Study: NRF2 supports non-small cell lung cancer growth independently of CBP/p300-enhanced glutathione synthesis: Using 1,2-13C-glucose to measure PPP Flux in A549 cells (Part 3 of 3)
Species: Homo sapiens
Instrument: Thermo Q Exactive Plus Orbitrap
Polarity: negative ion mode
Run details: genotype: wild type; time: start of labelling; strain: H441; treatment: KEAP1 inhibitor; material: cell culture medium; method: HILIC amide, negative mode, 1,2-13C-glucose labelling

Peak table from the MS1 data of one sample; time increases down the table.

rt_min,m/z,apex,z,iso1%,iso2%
2.87,190.061,1.3e5,-,-,-
2.87,94.040,1.3e5,-,-,-
2.87,154.061,1.3e5,-,-,-
2.87,224.094,1.3e5,-,-,-
2.87,98.035,1.3e5,-,-,-
2.87,111.055,1.2e5,-,-,-
2.87,219.088,1.2e5,-,-,-
2.87,243.100,1.2e5,-,-,-
2.87,151.050,1.2e5,-,-,-
2.87,169.061,1.2e5,-,-,-
2.87,182.046,1.1e5,-,-,-
2.87,115.050,1.1e5,-,-,-
2.87,93.045,1.1e5,-,-,-
2.87,188.093,1.1e5,-,-,-
2.87,176.082,1.1e5,-,-,-
2.87,230.104,1.1e5,-,-,-
2.87,158.035,1.0e5,-,-,-
2.87,207.088,1.0e5,-,-,-
2.87,168.077,9.9e4,-,-,-
2.87,211.073,9.6e4,-,-,-
2.87,141.066,9.3e4,-,-,-
2.87,151.061,9.1e4,-,-,-
2.87,112.050,8.2e4,-,-,-
2.87,244.084,8.2e4,-,-,-
2.87,223.073,7.9e4,-,-,-
2.87,64.005,7.7e4,-,-,-
2.87,217.072,7.7e4,-,-,-
2.87,227.105,7.4e4,-,-,-
2.87,185.046,7.3e4,-,-,-
2.87,242.104,7.2e4,-,-,-
2.87,84.019,7.0e4,-,-,-
2.87,222.078,7.0e4,-,-,-
2.88,94.029,1.5e5,-,-,-
2.88,68.013,1.4e6,-,-,-
2.88,98.023,7.8e5,-,-,-
2.88,117.927,7.2e5,-,-,-
2.88,66.008,5.9e5,-,-,-
2.88,111.019,3.1e5,-,-,-
2.88,96.008,2.6e5,-,-,-
2.88,100.003,2.4e5,-,-,-
2.88,114.018,2.3e5,-,-,-
2.88,99.019,2.2e5,-,-,-
2.88,135.019,1.7e5,-,-,-
2.88,84.008,1.5e5,-,-,-
2.88,113.034,1.4e5,-,-,-
2.88,110.024,1.3e5,-,-,-
2.88,126.018,1.1e5,-,-,-
2.88,150.030,1.1e5,-,-,-
2.88,141.029,9.7e4,-,-,-
2.88,176.046,8.0e4,-,-,-
2.89,132.867,2.1e5,-,-,-
2.89,72.992,1.6e5,-,-,-
2.89,138.030,1.3e5,-,-,-
2.89,99.007,1.1e5,-,-,-
2.89,86.023,1.1e5,-,-,-
2.89,125.898,8.5e4,-,-,-
2.89,127.000,1.3e6,-,-,-
2.89,129.029,1.8e5,-,-,-
2.89,125.899,1.7e5,-,-,-
2.89,175.000,1.1e5,-,-,-
2.90,119.016,1.3e6,-,-,-
2.90,117.927,1.1e6,-,-,-
2.90,130.991,6.9e5,-,-,-
2.90,135.970,6.4e5,-,-,-
2.90,114.935,5.5e5,-,-,-
2.90,112.984,5.0e5,-,-,-
2.90,169.877,3.5e5,-,-,-
2.90,112.954,3.1e5,-,-,-
2.90,144.029,2.2e5,-,-,-
2.90,119.946,1.9e5,-,-,-
2.90,209.934,1.8e5,-,-,-
2.90,62.243,1.6e5,-,-,-
2.90,153.030,9.5e4,-,-,-
2.90,129.055,3.1e5,-,-,-
2.90,69.008,2.7e5,-,-,-
2.90,173.003,2.6e5,-,-,-
2.90,381.882,2.3e5,-,-,-
2.90,383.881,1.9e5,-,-,-
2.90,136.891,1.5e5,-,-,-
2.90,239.201,8.5e4,-,-,-
2.90,89.023,9.0e5,-,-,-
2.90,68.013,7.5e5,-,-,-
2.90,163.062,7.3e5,-,-,-
2.90,136.051,6.4e5,-,-,-
2.90,130.040,5.3e5,-,-,-
2.90,75.007,3.1e5,-,-,-
2.90,175.062,2.9e5,-,-,-
2.90,85.003,2.8e5,-,-,-
2.90,121.040,2.7e5,-,-,-
2.90,183.067,1.1e5,-,-,-
2.91,197.154,9.3e4,-,-,-
2.92,192.911,1.9e5,-,-,-
2.92,169.992,1.4e5,-,-,-
2.92,169.122,1.1e5,-,-,-
2.92,129.018,8.3e4,-,-,-
2.94,68.013,1.0e6,-,-,-
2.94,122.035,5.0e5,-,-,-
2.94,120.056,4.6e5,-,-,-
2.94,131.035,4.1e5,-,-,-
2.94,134.035,3.8e5,-,-,-
2.94,118.040,3.4e5,-,-,-
2.94,121.040,2.2e5,-,-,-
2.94,140.045,1.3e5,-,-,-
2.94,215.128,1.3e5,-,-,-
2.95,360.977,7.5e4,-,-,-
2.96,68.013,1.4e6,-,-,-
2.96,124.050,1.2e6,-,-,-
2.96,92.024,1.1e6,-,-,-
2.96,132.056,8.4e5,-,-,-
2.96,120.056,8.1e5,-,-,-
2.96,136.050,7.7e5,-,-,-
2.96,145.050,7.7e5,-,-,-
2.96,130.040,7.4e5,-,-,-
2.96,148.051,7.2e5,-,-,-
2.96,107.035,7.2e5,-,-,-
2.96,97.039,7.2e5,-,-,-
2.96,122.035,7.0e5,-,-,-
2.96,95.024,6.6e5,-,-,-
2.96,107.043,6.4e5,-,-,-
2.96,163.062,6.3e5,-,-,-
2.96,118.040,5.9e5,-,-,-
2.96,110.035,5.8e5,-,-,-
2.96,134.035,5.7e5,-,-,-
2.96,116.024,5.3e5,-,-,-
2.96,105.045,5.1e5,-,-,-
2.96,131.035,5.0e5,-,-,-
2.96,175.062,4.2e5,-,-,-
2.96,159.067,4.1e5,-,-,-
2.96,171.066,3.8e5,-,-,-
2.96,157.051,3.8e5,-,-,-
2.96,121.040,3.8e5,-,-,-
2.96,218.103,3.7e5,-,-,-
2.96,104.024,3.6e5,-,-,-
2.96,121.051,3.6e5,-,-,-
2.96,150.066,3.5e5,-,-,-
2.96,65.997,2.9e5,-,-,-
2.96,178.061,2.7e5,-,-,-
2.96,147.067,2.7e5,-,-,-
2.96,125.034,2.5e5,-,-,-
2.96,186.078,2.5e5,-,-,-
2.96,66.008,2.3e5,-,-,-
2.96,164.046,2.2e5,-,-,-
2.96,187.062,2.2e5,-,-,-
2.96,189.077,2.0e5,-,-,-
2.96,172.062,1.8e5,-,-,-
2.96,173.082,1.7e5,-,-,-
2.96,135.030,1.6e5,-,-,-
2.96,94.029,1.4e5,-,-,-
2.96,185.082,1.2e5,-,-,-
2.96,151.050,7.6e4,-,-,-
2.96,281.099,1.4e5,-,-,-
2.97,73.028,5.1e5,-,-,-
2.97,248.848,2.0e5,-,-,-
2.97,134.894,4.6e5,-,-,-
2.97,183.015,2.5e5,-,-,-
2.97,160.934,1.9e5,-,-,-
2.98,117.927,1.2e6,-,-,-
2.98,289.102,8.7e5,1,17,-
2.98,333.091,2.7e5,1,18,-
2.98,105.988,7.1e4,-,-,-
2.98,317.124,7.6e4,-,-,-
2.99,116.933,2.4e5,-,-,-
2.99,130.991,5.3e5,-,-,-
2.99,129.091,2.9e5,-,-,-
3.00,213.185,2.0e5,-,-,-
3.00,125.899,1.6e5,-,-,-
3.00,253.075,8.6e4,-,-,-
3.00,208.934,1.5e6,-,-,-
3.00,249.970,3.6e5,-,-,-
3.00,307.112,1.6e5,-,-,-
3.00,211.170,8.5e4,-,-,-
3.00,155.107,8.4e4,-,-,-
3.01,142.974,1.5e5,-,-,-
3.01,248.843,1.8e5,-,-,-
3.02,112.984,5.3e5,-,-,-
3.02,354.086,1.2e5,-,-,-
3.02,117.927,1.2e6,-,-,-
3.02,157.086,2.1e5,-,-,-
3.03,337.906,4.1e5,-,-,-
3.03,141.070,7.1e4,-,-,-
3.03,135.970,7.0e5,-,-,-
3.03,94.979,6.1e5,-,-,-
3.03,87.007,1.9e5,-,-,-
3.04,159.058,5.4e5,-,-,-
3.04,125.899,1.8e5,-,-,-
3.04,112.014,1.5e5,-,-,-
3.04,171.946,1.3e5,-,-,-
3.04,328.071,1.2e5,-,-,-
3.04,114.064,9.4e4,-,-,-
3.05,116.971,1.2e5,-,-,-
3.05,174.001,8.5e4,-,-,-
3.05,248.848,2.2e5,-,-,-
3.05,247.013,9.2e4,-,-,-
3.06,130.991,5.8e5,-,-,-
3.06,217.011,1.3e5,-,-,-
3.06,274.880,9.5e4,-,-,-
3.06,200.023,1.0e5,-,-,-
3.06,144.065,1.4e5,-,-,-
3.06,116.924,8.5e4,-,-,-
3.07,122.974,1.3e5,-,-,-
